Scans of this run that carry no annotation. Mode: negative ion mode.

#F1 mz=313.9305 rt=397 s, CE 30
(61.9897 100); (95.0237 33); (273.9123 34)

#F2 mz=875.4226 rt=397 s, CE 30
(831.3881 2); (875.4271 100)

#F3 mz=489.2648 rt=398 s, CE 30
(59.0159 4); (130.0655 2); (142.0602 3); (145.0999 3); (160.0740 4); (190.0879 2); (370.0576 4); (370.9625 4); (429.2413 7); (429.2600 3); (441.2450 16); (441.2636 2); (445.2578 9); (453.1901 6); (459.2257 4); (459.2571 84); (471.1972 6); (471.2456 7); (471.2670 9); (489.2697 100)

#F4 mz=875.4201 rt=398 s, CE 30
(857.4532 1); (875.4304 100)

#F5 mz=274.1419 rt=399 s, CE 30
(145.1027 100)

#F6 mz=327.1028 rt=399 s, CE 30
(61.9879 10); (96.9591 15); (112.0395 3); (126.0200 6); (135.9992 12); (141.0047 24); (178.0102 23); (180.0143 3); (186.0428 17); (208.0245 100); (265.1395 16)

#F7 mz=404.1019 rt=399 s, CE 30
(61.9889 100); (284.0163 5)

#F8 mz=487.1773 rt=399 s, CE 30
(89.0299 12); (127.0547 24); (145.0587 68); (145.0648 16); (179.0515 35); (443.2658 100); (457.2561 46)

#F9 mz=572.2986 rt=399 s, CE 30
(528.2745 61); (537.2303 37); (542.2792 56); (554.3133 100)

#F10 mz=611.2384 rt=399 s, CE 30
(220.0921 10); (567.1815 27); (581.2323 27); (611.2313 100)

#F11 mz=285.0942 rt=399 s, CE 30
(140.0201 100); (164.0273 27); (180.0162 43); (182.0312 57); (196.9160 30); (208.0007 61)

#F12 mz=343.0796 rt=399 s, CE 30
(283.2659 100)

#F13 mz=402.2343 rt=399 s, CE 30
(61.9901 100); (145.0957 38)

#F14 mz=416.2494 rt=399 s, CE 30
(158.1288 27); (328.2352 40); (372.2208 100); (372.2349 21); (386.2045 11); (386.2279 43)

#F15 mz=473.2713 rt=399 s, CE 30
(131.0509 12); (429.2507 37); (443.2607 31); (455.2628 24); (473.2733 100)

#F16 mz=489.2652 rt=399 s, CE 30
(459.2589 79); (489.2702 100)

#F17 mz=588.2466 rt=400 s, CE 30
(544.2336 60); (544.2495 18); (544.2984 36); (544.3163 48); (570.2704 25); (588.2461 100)

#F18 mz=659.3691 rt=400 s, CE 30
(544.2445 8); (615.3214 8); (615.3527 8); (659.3688 100)

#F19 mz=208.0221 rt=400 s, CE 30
(61.9888 100)

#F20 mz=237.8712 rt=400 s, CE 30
(61.9882 100); (159.9541 23); (219.8558 81); (219.8675 81); (219.8807 81)

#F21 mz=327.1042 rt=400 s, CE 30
(59.0185 15); (139.0294 23); (141.0037 24); (141.0154 8); (178.0146 26); (180.0197 53); (196.0409 28); (208.0233 100); (265.1510 65)

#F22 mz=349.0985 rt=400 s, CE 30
(248.9704 100)

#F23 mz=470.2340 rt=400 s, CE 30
(129.0730 17); (470.2401 100)

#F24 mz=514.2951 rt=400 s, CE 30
(61.9895 1); (470.3246 6); (514.2927 100)

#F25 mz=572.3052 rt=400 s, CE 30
(542.3284 100)

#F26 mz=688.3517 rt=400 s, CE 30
(141.0204 17); (688.3513 100)

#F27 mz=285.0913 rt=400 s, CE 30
(61.9895 15); (180.0189 100)

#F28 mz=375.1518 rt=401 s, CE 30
(59.0164 100); (61.9895 61)

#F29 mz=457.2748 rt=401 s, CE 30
(59.0126 11); (223.1085 55); (324.2365 15); (457.2807 100)

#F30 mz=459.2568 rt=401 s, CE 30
(415.2364 61); (429.2502 100)

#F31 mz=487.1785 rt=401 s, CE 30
(59.0164 41); (127.0515 100); (144.0789 85); (145.0643 64); (443.2773 75)

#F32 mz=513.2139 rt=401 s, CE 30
(513.1664 100)

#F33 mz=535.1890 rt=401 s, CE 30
(461.2073 100)

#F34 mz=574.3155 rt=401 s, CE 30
(530.2806 82); (574.3167 100)

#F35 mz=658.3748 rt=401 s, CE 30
(614.3503 100); (658.3842 27)

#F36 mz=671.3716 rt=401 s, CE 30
(551.1523 3); (583.3165 20); (627.3488 18); (671.3723 100)

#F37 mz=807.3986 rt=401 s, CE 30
(141.0096 21); (807.4022 100)

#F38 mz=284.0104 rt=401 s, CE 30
(61.9885 100); (98.0257 42)

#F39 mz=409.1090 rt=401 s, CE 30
(42.0027 49); (59.0142 100); (238.0266 59)

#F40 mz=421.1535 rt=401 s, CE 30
(59.0149 34); (96.0043 26); (96.0146 6); (127.0491 17); (128.0344 38); (153.0665 10); (164.0379 20); (179.0441 100); (200.0653 22); (202.0690 11); (253.0829 9); (275.0655 6); (299.0839 56); (328.9752 35); (358.2139 15)

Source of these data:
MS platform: ABI Sciex 6600 TripleTOF
Method: HILIC, negative mode
Run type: pooled QC
Sample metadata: chromatography: HILIC; ACQUITY UPLC BEH Amide (100 x 2.1mm,1.7um); sample source: holobiont; material: Holobiont
Title: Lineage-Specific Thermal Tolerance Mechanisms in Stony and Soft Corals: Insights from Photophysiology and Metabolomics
